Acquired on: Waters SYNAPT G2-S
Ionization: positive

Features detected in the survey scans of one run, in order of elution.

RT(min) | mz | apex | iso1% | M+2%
13.89 | 251.907 | 2.6e2 | - | -
13.89 | 110.961 | 2.5e2 | - | -
13.89 | 197.899 | 2.0e2 | - | -
13.96 | 128.972 | 2.1e2 | - | -
13.96 | 282.223 | 2.1e2 | - | -
13.96 | 260.861 | 1.9e2 | - | -
14.02 | 185.926 | 2.1e2 | - | -
14.02 | 335.860 | 1.8e2 | - | -
14.02 | 216.935 | 1.6e2 | - | -
14.08 | 177.966 | 3.7e2 | - | -
14.08 | 138.987 | 3.3e2 | - | -
14.08 | 207.111 | 3.3e2 | - | -
14.08 | 255.880 | 2.5e2 | - | -
14.08 | 308.859 | 2.3e2 | - | -
14.08 | 269.970 | 1.9e2 | - | -
14.08 | 144.982 | 1.5e2 | - | -
14.15 | 173.930 | 2.6e2 | - | -
14.15 | 207.932 | 2.2e2 | - | -
14.21 | 116.928 | 1.7e2 | - | -
14.21 | 287.912 | 1.4e2 | - | -
14.21 | 129.955 | 9.5e1 | - | -
14.29 | 269.874 | 1.9e2 | - | -
14.29 | 174.989 | 1.8e2 | - | -
14.29 | 193.944 | 1.6e2 | - | -
14.35 | 174.127 | 1.6e2 | - | -
14.35 | 143.969 | 1.5e2 | - | -
14.35 | 244.916 | 1.3e2 | - | -
14.42 | 296.904 | 1.9e2 | - | -
14.42 | 145.030 | 1.1e2 | - | -
14.54 | 217.862 | 1.3e2 | - | -
14.54 | 191.981 | 1.2e2 | - | -
14.58 | 212.938 | 1.9e2 | - | -
14.58 | 248.960 | 1.2e2 | - | -
